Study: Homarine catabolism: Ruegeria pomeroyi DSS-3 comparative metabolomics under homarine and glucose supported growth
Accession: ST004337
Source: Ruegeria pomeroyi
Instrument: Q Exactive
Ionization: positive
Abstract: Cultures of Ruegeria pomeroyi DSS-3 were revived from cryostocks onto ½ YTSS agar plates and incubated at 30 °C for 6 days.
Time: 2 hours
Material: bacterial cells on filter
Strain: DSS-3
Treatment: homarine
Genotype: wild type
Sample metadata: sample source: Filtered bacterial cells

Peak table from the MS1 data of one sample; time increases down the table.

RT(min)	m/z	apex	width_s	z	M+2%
1.03	367.332	1.7e4	59	-	-
1.05	332.186	1.9e4	38	-	-
1.06	147.092	1.8e5	88	-	-
1.06	229.199	2.3e4	49	-	-
1.06	400.888	2.2e4	41	-	-
1.06	371.327	1.9e4	45	-	-
1.08	261.121	7.4e4	48	-	-
1.08	230.248	5.6e4	66	-	-
1.08	445.165	2.3e4	29	-	-
1.08	168.123	1.9e4	57	-	-
1.08	277.095	1.8e4	47	-	-
1.08	405.200	1.6e4	27	-	-
1.09	235.081	2.8e4	56	-	-
1.09	148.039	1.7e4	8	-	-
1.09	272.258	1.6e4	42	-	-
1.14	211.169	2.0e4	61	-	-
1.16	191.111	3.1e4	16	-	-
1.18	105.074	7.2e4	55	-	-
1.18	226.159	4.6e4	63	-	-
1.18	835.399	4.6e4	4	-	-
1.19	888.444	1.0e5	5	-	-
1.21	644.458	1.9e5	12	-	-
1.21	432.325	1.4e5	5	-	-
1.21	138.091	1.0e5	75	-	-
1.22	520.396	1.9e5	9	2	-
1.22	600.431	1.8e5	7	-	-
1.22	846.616	9.8e4	5	-	-
1.22	796.394	7.7e4	6	-	-
1.22	226.906	6.5e4	5	-	-
1.24	564.791	1.5e5	8	-	-
1.24	564.391	1.3e5	10	-	-
1.24	252.166	1.2e5	10	-	-
1.24	604.348	9.2e4	5	-	-
1.25	482.333	1.9e5	11	-	-
1.25	596.380	1.5e5	14	-	-
1.25	681.345	1.5e5	11	1	-
1.25	694.328	1.5e5	13	-	-
1.25	630.328	1.5e5	13	-	-
1.25	699.364	1.4e5	5	1	-
1.25	461.345	1.4e5	5	-	-
1.25	586.416	1.4e5	12	-	-
1.25	549.416	1.3e5	7	-	-
1.25	425.294	1.0e5	9	-	-
1.25	702.499	9.5e4	7	-	-
1.25	164.067	8.8e4	70	-	-
1.25	789.576	7.8e4	5	-	-
1.25	496.329	7.4e4	5	-	-
1.27	658.292	1.8e5	13	-	-
1.27	596.292	1.6e5	12	-	-
1.27	468.317	1.5e5	18	-	-
1.27	588.316	1.4e5	8	-	-
1.27	628.347	1.4e5	14	-	-
1.27	622.434	1.4e5	6	-	-
1.27	658.473	1.3e5	10	-	-
1.27	772.397	1.1e5	6	-	-
1.27	482.370	1.1e5	10	-	-
1.27	688.486	1.0e5	6	-	-
1.27	666.335	8.2e4	6	-	-
1.27	241.155	7.5e4	69	-	-
1.28	84.064	1.7e5	217	-	-
1.28	656.349	1.6e5	11	-	-
1.28	226.901	1.1e5	8	-	-
1.28	540.374	1.1e5	12	-	-
1.28	734.554	8.7e4	9	-	-
1.28	194.118	8.3e4	71	-	-
1.28	176.140	7.8e4	5	-	-
1.30	164.144	1.8e5	399	-	-
1.30	538.286	1.8e5	17	-	-
1.30	424.327	1.6e5	19	-	-
1.30	424.306	1.5e5	18	-	-
1.30	554.389	1.3e5	12	-	-
1.30	571.833	1.3e5	9	-	-
1.30	614.300	9.8e4	5	-	-
1.30	460.308	9.8e4	6	-	-
1.30	612.433	9.5e4	8	-	-
1.31	458.254	1.9e5	13	-	-
1.31	763.415	1.9e5	13	-	-
1.31	551.271	1.8e5	16	-	-
1.31	514.359	1.6e5	16	-	-
1.31	557.300	1.6e5	16	-	-
1.31	410.275	1.5e5	17	-	-
1.31	446.292	1.4e5	17	-	-
1.31	508.239	1.4e5	13	-	-
1.31	600.320	1.4e5	13	-	-
1.31	611.330	1.3e5	12	-	-
1.31	404.282	1.3e5	15	-	-
1.31	574.415	1.0e5	4	-	-
1.31	64.017	1.0e5	37	-	-
1.31	526.358	7.5e4	12	-	-
1.33	415.211	1.5e5	16	-	-
1.33	473.265	1.3e5	20	-	-
1.33	444.344	9.5e4	21	-	-
1.33	97.077	6.8e4	9	-	-
1.34	506.350	1.6e5	17	-	-
1.34	294.206	8.0e4	84	-	-
1.34	283.169	6.7e4	21	-	-
1.36	420.223	1.8e5	15	-	-
1.36	432.238	1.8e5	20	-	-
1.36	448.308	1.6e5	15	-	-
1.36	585.295	1.4e5	19	-	-
1.36	291.195	8.2e4	19	-	-
1.36	298.201	5.9e4	15	-	-
1.38	454.302	1.6e5	13	-	-
1.38	330.207	1.3e5	20	-	-
1.38	444.223	1.3e5	22	-	-
1.38	397.147	1.0e5	13	-	-
1.39	391.284	1.5e5	25	-	-
1.39	523.374	1.3e5	29	-	-
1.39	427.309	1.1e5	11	-	-
1.39	602.301	8.5e4	21	-	-
1.39	428.323	8.2e4	17	-	-
1.39	472.348	7.6e4	15	-	-
1.41	470.224	1.6e5	9	-	-
1.41	402.266	1.4e5	16	-	-
1.41	246.198	1.3e5	8	-	-
1.41	334.186	1.2e5	9	-	-
1.41	627.299	1.1e5	10	-	-
1.41	488.343	1.1e5	13	-	-
1.41	346.201	1.1e5	11	-	-
1.41	375.165	9.9e4	16	-	-
1.41	366.228	9.6e4	4	-	-
1.41	359.233	9.5e4	7	-	-
1.41	415.121	8.4e4	5	-	-
1.41	292.191	7.9e4	14	-	-
1.41	304.190	7.1e4	11	-	-
1.41	350.197	6.7e4	21	-	-
1.42	336.217	1.1e5	16	-	-
1.42	316.227	8.0e4	7	-	-
1.42	426.213	7.7e4	4	-	-
1.42	126.066	5.5e4	8	-	-
1.42	301.143	5.0e4	10	-	-
1.44	325.126	1.7e5	18	-	-
1.44	271.169	1.5e5	12	-	-
1.44	315.196	1.4e5	12	-	-
1.44	396.259	1.2e5	22	-	-
1.44	287.201	1.1e5	20	-	-
1.44	316.190	1.1e5	18	-	-
1.44	285.148	1.1e5	24	-	-
1.44	331.190	1.1e5	17	-	-
1.44	299.164	1.1e5	11	-	-
1.44	318.207	1.0e5	18	-	-
1.44	315.159	9.6e4	20	-	-
1.44	305.211	8.9e4	16	-	-
1.44	227.201	8.1e4	21	-	-
1.44	322.201	8.1e4	15	-	-
1.44	226.893	7.4e4	11	-	-
1.44	600.286	7.1e4	15	-	-
1.45	380.192	1.8e5	11	-	-
1.45	301.180	1.5e5	14	-	-
1.45	102.067	8.5e4	18	-	-
1.45	82.053	7.0e4	10	-	-
1.47	304.147	1.4e5	16	-	-
1.47	426.233	1.4e5	9	-	-
1.47	425.311	1.3e5	19	-	-
1.47	570.277	1.3e5	16	-	-
1.47	318.217	1.0e5	15	-	-
1.47	128.954	1.0e5	52	-	-
1.47	269.211	9.8e4	11	-	-
1.47	495.344	8.8e4	31	-	-
1.47	472.312	7.6e4	7	-	-
1.48	366.176	1.8e5	11	-	-
1.48	628.281	1.8e5	16	1	-
1.48	308.207	1.6e5	16	-	-
1.48	458.333	1.5e5	17	-	-
1.48	532.260	1.5e5	12	-	-
1.48	348.217	1.4e5	19	-	-
1.48	80.050	1.2e5	59	-	-
1.48	285.185	1.2e5	22	-	-
1.48	390.266	1.1e5	12	-	-
1.48	516.374	1.0e5	21	-	-
1.48	352.212	9.6e4	16	-	-
1.48	442.301	8.8e4	11	-	-
1.48	257.154	7.8e4	15	-	-
1.48	406.208	6.9e4	19	-	-
1.48	424.218	6.7e4	17	-	-
1.50	512.271	1.4e5	16	-	-
1.50	319.191	1.2e5	17	-	-
1.50	332.222	1.1e5	21	-	-
1.50	267.195	9.8e4	11	-	-
1.50	428.286	9.5e4	16	-	-
1.50	366.202	9.0e4	13	-	-
1.50	275.201	8.5e4	9	-	-
1.50	249.185	8.4e4	14	-	-
1.50	255.159	8.0e4	7	-	-
1.50	444.317	7.3e4	16	-	-
1.50	311.164	5.6e4	7	-	-
1.50	199.169	5.0e4	9	-	-
1.51	352.197	1.7e5	17	-	-
1.51	213.149	9.8e4	9	-	-
1.51	95.086	9.2e4	24	-	-
1.51	269.154	8.9e4	15	-	-
1.51	289.180	8.9e4	15	-	-
1.51	349.205	8.6e4	9	-	-
1.51	317.175	7.6e4	9	-	-
1.51	468.244	6.7e4	8	-	-
1.51	354.228	6.3e4	13	-	-
1.51	212.144	6.2e4	41	-	-
1.51	191.164	5.8e4	14	-	-
1.51	123.842	5.5e4	6	-	-
1.51	113.071	4.3e4	7	-	-
1.53	354.249	1.9e5	20	-	-
1.53	589.289	1.5e5	24	-	-
1.53	303.195	1.5e5	20	-	-
1.53	91.055	1.3e5	26	-	-
1.53	123.081	9.7e4	18	-	-
1.53	356.192	8.7e4	12	-	-
1.53	253.180	8.0e4	17	-	-
1.53	241.180	7.6e4	10	-	-
1.53	414.306	7.4e4	14	-	-
1.53	297.076	7.2e4	7	-	-
1.53	386.275	7.0e4	14	-	-
1.53	251.164	7.0e4	10	-	-
1.53	286.249	6.4e4	7	-	-
1.53	239.164	6.3e4	14	-	-
1.53	237.149	6.1e4	11	-	-
1.53	458.296	5.7e4	16	-	-
1.53	305.175	5.7e4	7	-	-
1.55	163.075	1.9e5	16	-	-
1.55	265.104	1.8e5	16	-	-
1.55	310.222	1.6e5	17	-	-
1.55	116.053	1.3e5	15	-	-
1.55	228.150	1.0e5	14	-	-
1.55	354.213	1.0e5	11	-	-
1.55	181.122	1.0e5	17	-	-
1.55	398.239	9.4e4	14	-	-
1.55	109.102	8.0e4	28	-	-
1.55	430.301	7.3e4	14	-	-
1.55	330.191	5.6e4	8	-	-
1.55	286.238	5.5e4	7	-	-
1.55	486.254	5.4e4	5	-	-
1.56	400.291	1.8e5	16	-	-
1.56	296.207	1.6e5	15	-	-
1.56	396.223	1.4e5	19	-	-
1.56	190.050	1.3e5	21	-	-
1.56	382.208	1.3e5	15	-	-
1.56	336.202	1.1e5	17	-	-
1.56	101.060	1.1e5	14	-	-
1.56	332.186	1.0e5	19	-	-
1.56	452.213	1.0e5	14	-	-
1.56	460.311	8.6e4	15	-	-
1.56	232.133	7.7e4	11	-	-
1.56	230.212	7.5e4	17	-	-
1.56	275.128	6.9e4	19	-	-
1.56	237.185	6.9e4	19	-	-
1.56	105.045	6.7e4	21	-	-
1.56	386.302	6.4e4	6	-	-
1.56	229.199	6.4e4	28	-	-
1.56	226.159	6.1e4	6	-	-
1.56	119.086	6.1e4	8	-	-
1.56	368.192	6.0e4	10	-	-
1.56	171.138	5.6e4	20	-	-
1.56	235.169	4.9e4	13	-	-
1.56	208.170	4.1e4	10	-	-
1.58	86.061	1.9e5	67	-	-
1.58	158.154	1.8e5	13	-	-
1.58	195.138	1.6e5	15	-	-
1.58	307.211	1.5e5	16	-	-
1.58	289.201	1.5e5	17	-	-
1.58	60.058	1.2e5	164	-	-
1.58	346.222	1.1e5	15	-	-
1.58	231.159	8.5e4	14	-	-
1.58	223.169	8.2e4	20	-	-
1.58	277.180	7.6e4	14	-	-
1.58	225.149	7.5e4	7	-	-
1.58	185.117	7.1e4	13	-	-
1.58	324.191	6.7e4	9	-	-
1.58	242.175	6.5e4	15	-	-
1.58	412.182	6.4e4	15	-	-
1.58	400.255	5.9e4	9	-	-
1.58	482.223	5.8e4	11	-	-
1.58	221.154	5.6e4	5	-	-
1.58	334.201	5.5e4	16	-	-
1.58	318.155	5.3e4	8	-	-
1.58	379.208	4.6e4	8	-	-
1.59	294.191	1.1e5	15	-	-
1.59	291.144	1.0e5	18	-	-
1.59	274.165	8.4e4	14	-	-
1.59	207.159	7.6e4	14	-	-
1.59	219.138	6.4e4	14	-	-
1.59	531.285	6.2e4	8	-	-
1.59	304.175	5.4e4	6	-	-
1.59	109.065	5.4e4	11	-	-
1.59	193.123	4.8e4	7	-	-
1.59	342.177	4.7e4	7	-	-
1.61	363.213	1.8e5	12	-	-
1.61	305.160	1.6e5	13	-	-
1.61	239.128	1.4e5	17	-	-
1.61	312.165	1.1e5	8	-	-
1.61	276.144	1.1e5	14	-	-
1.61	209.154	9.8e4	21	-	-
1.61	211.169	9.7e4	12	-	-
1.61	310.186	9.7e4	13	-	-
1.61	416.285	8.0e4	14	-	-
1.61	343.115	7.7e4	9	-	-
1.61	202.144	7.7e4	11	-	-
1.61	246.170	7.6e4	15	-	-
1.61	474.328	7.6e4	11	-	-
1.61	172.170	7.4e4	5	-	-
1.61	192.139	7.2e4	11	-	-
1.61	153.091	7.1e4	13	-	-
1.61	193.159	6.3e4	19	-	-
1.61	227.164	5.8e4	18	-	-
1.61	183.138	5.0e4	8	-	-
1.61	207.138	4.7e4	8	-	-
1.62	205.107	1.5e5	12	-	-
1.62	115.076	1.2e5	22	-	-
1.62	354.176	1.1e5	26	-	-
1.62	394.208	8.9e4	9	-	-
1.62	414.270	8.1e4	10	-	-
1.62	356.264	8.0e4	10	-	-
1.62	107.086	7.5e4	16	-	-
1.62	188.128	7.2e4	12	-	-
1.62	340.186	7.1e4	5	-	-
1.62	105.034	6.7e4	13	-	-
1.62	121.101	6.7e4	20	-	-
1.62	412.218	6.3e4	6	-	-
1.62	440.213	5.3e4	15	-	-
1.62	534.349	5.1e4	14	-	-
1.62	221.170	4.6e4	28	-	-
1.62	315.301	3.9e4	6	-	-
1.64	370.207	1.6e5	12	-	-
1.64	288.152	1.5e5	14	-	-
1.64	173.081	9.1e4	10	-	-
1.64	398.202	8.6e4	15	-	-
1.64	324.166	7.7e4	10	-	-
1.64	211.133	7.4e4	12	-	-
1.64	250.129	6.1e4	14	-	-
1.64	307.187	5.9e4	5	-	-
1.64	111.081	5.8e4	18	-	-
1.64	237.133	5.4e4	8	-	-
1.65	342.249	1.0e5	14	-	-
1.65	564.359	8.1e4	18	-	-
1.65	191.092	7.0e4	5	-	-
1.65	169.122	6.8e4	14	-	-
1.65	107.071	6.7e4	11	-	-
1.65	488.307	4.5e4	5	-	-
1.67	340.160	1.5e5	15	-	-
1.67	234.134	1.4e5	8	-	-
1.67	520.333	1.2e5	21	-	-
1.67	259.118	1.0e5	15	-	-
1.67	490.322	8.2e4	17	-	-
1.67	214.180	7.4e4	14	-	-
1.67	254.160	6.8e4	8	-	-
1.67	169.086	6.6e4	12	-	-
1.67	208.155	6.3e4	7	-	-
1.67	444.280	6.0e4	14	-	-
1.67	197.154	5.5e4	15	-	-
1.67	151.112	5.5e4	10	-	-
1.67	279.159	5.3e4	5	-	-
1.67	241.107	5.2e4	7	-	-
1.67	557.410	3.9e4	8	-	-
1.68	180.160	1.7e5	9	-	-
1.68	322.150	1.5e5	13	-	-
1.68	222.134	1.2e5	12	-	-
1.68	144.138	1.0e5	14	-	-
1.68	416.249	8.6e4	16	-	-
1.68	191.128	8.4e4	14	-	-
1.68	428.213	8.3e4	14	-	-
1.68	372.223	7.6e4	13	-	-
1.68	350.181	7.3e4	17	-	-
1.68	287.113	6.2e4	10	-	-
1.68	171.102	5.4e4	12	-	-
1.68	155.070	5.1e4	6	-	-
1.68	87.045	5.0e4	8	-	-
1.68	327.105	4.9e4	7	-	-
1.68	117.091	4.7e4	16	-	-
1.70	270.316	1.1e5	47	-	-
1.70	170.154	1.1e5	15	-	-
1.70	402.270	9.7e4	12	-	-
1.70	315.084	9.5e4	6	-	-
1.70	123.117	7.9e4	23	-	-
1.70	182.154	7.5e4	15	-	-
1.70	372.260	7.2e4	9	-	-
1.70	162.105	6.1e4	11	-	-
1.70	148.112	6.0e4	15	-	-
1.70	180.102	5.9e4	16	-	-
1.70	346.186	5.8e4	6	-	-
1.70	340.197	5.2e4	15	-	-
1.70	177.112	3.7e4	7	-	-
1.71	282.191	1.3e5	13	-	-
1.71	97.065	7.8e4	17	-	-
1.71	197.173	6.1e4	11	-	-
1.71	155.107	5.0e4	13	-	-
1.71	348.165	4.0e4	10	-	-
1.71	119.086	3.2e4	5	-	-
1.73	183.102	9.7e4	13	-	-
1.73	73.066	4.9e4	10	-	-
1.73	357.116	4.7e4	10	-	-
1.73	150.091	4.6e4	16	-	-
1.73	289.249	3.9e4	4	-	-
1.74	198.185	1.8e5	20	-	-
1.74	282.155	1.2e5	13	-	-
1.74	268.176	9.4e4	15	-	-
1.74	280.139	8.8e4	10	-	-
1.74	245.102	5.4e4	7	-	-
1.74	317.123	4.4e4	7	-	-
1.74	182.118	4.0e4	21	-	-
1.74	237.170	2.6e4	7	-	-
1.76	216.196	1.5e5	17	-	-
1.76	358.244	6.8e4	10	-	-
